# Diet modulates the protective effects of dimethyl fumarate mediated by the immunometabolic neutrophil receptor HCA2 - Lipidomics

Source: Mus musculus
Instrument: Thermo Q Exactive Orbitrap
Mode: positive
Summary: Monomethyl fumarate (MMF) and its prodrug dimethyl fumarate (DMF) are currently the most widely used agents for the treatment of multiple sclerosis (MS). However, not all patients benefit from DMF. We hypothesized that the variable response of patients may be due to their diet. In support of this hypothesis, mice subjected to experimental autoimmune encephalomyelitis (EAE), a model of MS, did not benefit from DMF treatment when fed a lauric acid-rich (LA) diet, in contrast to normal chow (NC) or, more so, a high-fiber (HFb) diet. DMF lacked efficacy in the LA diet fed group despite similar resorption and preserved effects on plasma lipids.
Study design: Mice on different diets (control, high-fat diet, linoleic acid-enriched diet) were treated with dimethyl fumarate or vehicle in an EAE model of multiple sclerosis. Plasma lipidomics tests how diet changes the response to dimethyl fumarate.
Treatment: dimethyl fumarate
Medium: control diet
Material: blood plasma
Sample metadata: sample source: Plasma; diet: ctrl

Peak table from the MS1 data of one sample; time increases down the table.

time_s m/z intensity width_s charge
1077 683.5942 9.1e5 11 1
1077 893.6634 6.3e5 11 1
1077 682.6696 3.1e5 11 1
1077 852.6797 2.8e5 24 -
1077 678.6388 2.3e5 11 1
1079 1014.7532 1.9e6 9 1
1079 830.6983 1.9e6 24 1
1079 964.7414 1.7e6 12 1
1079 969.6943 1.3e6 14 1
1079 1019.7090 1.3e6 11 1
1079 888.7078 7.9e5 11 1
1079 884.7095 4.8e5 16 1
1079 1333.2307 3.4e5 7 1
1079 704.6524 2.9e5 12 1
1079 805.6876 2.5e5 22 1
1079 916.7311 2.2e5 15 -
1080 1322.2630 5.7e6 8 1
1080 614.6227 2.6e6 9 1
1080 688.5993 9.1e5 11 1
1080 867.7051 5.3e5 52 1
1080 709.6931 3.8e5 9 1
1080 740.6128 3.5e5 11 1
1080 602.6227 3.4e5 11 1
1080 708.6971 3.4e5 9 -
1080 946.7233 3.1e5 11 1
1080 913.6940 2.7e5 13 -
1080 264.2679 2.6e5 10 -
1080 944.5763 2.4e5 11 1
1080 1035.6822 2.4e5 11 1
1080 938.7249 2.4e5 15 1
1080 1385.2055 2.3e5 10 1
1080 1619.3289 2.3e5 9 1
1080 1669.3440 2.2e5 8 1
1080 827.7111 2.2e5 11 1
1080 1567.3569 2.1e5 10 1
1080 985.6675 2.1e5 14 1
1082 921.7490 2.2e6 53 1
1082 958.7489 1.5e6 12 1
1082 880.7142 1.4e6 17 1
1082 963.7046 1.3e6 12 -
